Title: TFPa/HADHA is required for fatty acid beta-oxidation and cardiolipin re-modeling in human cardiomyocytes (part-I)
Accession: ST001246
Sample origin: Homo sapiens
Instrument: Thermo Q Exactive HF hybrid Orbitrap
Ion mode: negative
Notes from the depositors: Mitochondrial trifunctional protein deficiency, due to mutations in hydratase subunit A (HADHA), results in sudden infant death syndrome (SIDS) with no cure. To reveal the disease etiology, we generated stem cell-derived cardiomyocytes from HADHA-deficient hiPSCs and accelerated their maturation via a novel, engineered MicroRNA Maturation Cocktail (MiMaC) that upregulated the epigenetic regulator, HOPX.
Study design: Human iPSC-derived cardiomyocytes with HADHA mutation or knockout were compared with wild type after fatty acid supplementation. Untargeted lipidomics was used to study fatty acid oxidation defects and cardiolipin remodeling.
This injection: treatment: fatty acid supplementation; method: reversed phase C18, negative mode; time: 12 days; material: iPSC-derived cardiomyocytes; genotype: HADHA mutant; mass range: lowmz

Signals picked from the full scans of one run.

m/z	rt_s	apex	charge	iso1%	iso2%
245.0679	432	1.2e5	-	-	-
132.0192	432	3.8e5	-	-	-
876.6806	432	2.4e5	1	54	-
148.0506	432	1.6e5	-	-	-
693.6242	432	1.3e5	-	-	-
416.2840	432	1.3e5	-	-	-
302.0886	433	2.4e5	-	-	-
799.6705	433	2.0e5	-	-	-
345.1373	433	1.6e5	-	-	-
682.5917	433	1.4e5	1	66	-
709.6113	433	1.3e5	-	-	-
115.0752	433	1.3e5	-	-	-
226.0903	434	1.3e5	1	27	-
273.9787	434	1.6e5	-	-	-
687.5573	434	1.3e5	1	66	-
146.0349	434	1.2e5	-	-	-
731.5843	434	9.1e5	1	47	15
293.1760	434	6.8e5	1	17	-
717.5688	434	6.1e5	1	50	20
705.5697	434	5.8e5	1	43	-
849.6638	434	5.1e5	1	56	43
451.4523	434	5.1e5	1	42	-
941.6953	434	4.5e5	1	50	-
691.5539	434	3.6e5	1	47	-
955.7108	434	2.6e5	1	65	-
706.6362	434	2.3e5	1	48	-
692.6206	434	2.1e5	-	-	-
493.3603	434	2.1e5	-	-	-
927.6802	434	1.7e5	1	52	-
902.6883	434	1.5e5	-	-	-
143.0239	434	1.2e5	-	-	-
707.5397	434	1.2e5	-	-	-
800.6749	435	1.2e5	-	-	-
115.9195	435	1.2e6	-	-	-
212.1339	436	5.2e5	-	-	-
450.3153	436	2.8e5	-	-	-
211.2278	436	2.2e5	-	-	-
212.9262	436	2.2e5	-	-	-
272.0962	436	1.8e5	-	-	-
359.1535	436	1.4e5	-	-	-
931.6671	436	1.2e5	-	-	-
473.2825	436	1.1e5	-	-	-
132.0192	436	4.0e5	-	-	-
215.8969	437	1.4e5	-	-	-
394.2631	438	6.1e5	-	-	-
105.0446	438	1.3e5	-	-	-
101.9325	439	8.9e5	-	-	-
212.0193	439	7.8e5	-	-	-
212.0970	439	1.3e5	-	-	-
212.0224	439	2.7e5	-	-	-
808.6240	439	5.3e5	1	44	17
212.1273	440	3.9e5	-	-	-
212.0557	440	2.2e5	-	-	-
212.1335	441	6.6e5	-	-	-
101.9325	442	1.1e6	1	7	-
655.5527	442	1.0e6	1	49	13
641.5372	442	3.8e5	1	35	-
243.9530	442	3.5e5	-	-	-
631.5080	442	2.4e5	1	30	34
481.3309	442	1.8e5	-	-	-
211.2296	442	1.8e5	-	-	-
507.3760	442	1.5e5	-	-	-
311.1689	442	1.5e5	-	-	-
508.3501	442	1.4e5	-	-	-
370.2440	442	1.3e5	-	-	-
134.8935	442	1.2e5	-	-	-
577.4150	442	1.2e5	-	-	-
121.9429	442	1.2e5	-	-	-
395.2657	442	1.3e5	-	-	-
122.0348	443	1.9e5	-	-	-
369.2409	443	5.8e5	-	-	-
139.0059	443	3.7e5	-	-	-
379.2795	443	1.4e5	-	-	-
212.0490	443	1.2e5	-	-	-
212.1278	444	4.7e5	-	-	-
220.0197	444	2.1e5	-	-	-
212.1308	444	8.1e5	-	-	-
657.5239	444	2.9e5	1	47	47
208.3520	444	1.4e5	-	-	-
826.6349	445	6.1e5	1	52	19
667.5528	446	7.5e5	1	52	13
800.6190	446	4.4e5	1	54	-
139.0059	446	3.2e5	-	-	-
132.0192	447	4.8e5	-	-	-
707.5851	447	4.0e5	1	52	-
647.6175	447	6.5e5	1	30	-
144.0556	447	2.9e5	-	-	-
693.5695	447	2.3e5	1	52	-
212.9254	447	1.8e5	-	-	-
764.5505	447	1.8e5	-	-	-
875.7240	447	1.5e5	-	-	-
896.7215	447	1.2e5	-	-	-
212.0155	447	6.6e5	-	-	-
638.6102	447	3.6e5	1	47	-
624.5941	447	3.5e5	1	49	-
804.6045	447	3.3e5	-	-	-
872.7127	447	2.0e5	-	-	-
173.1551	447	1.9e5	-	-	-
146.0237	447	1.6e5	-	-	-
970.6679	447	1.5e5	-	-	-
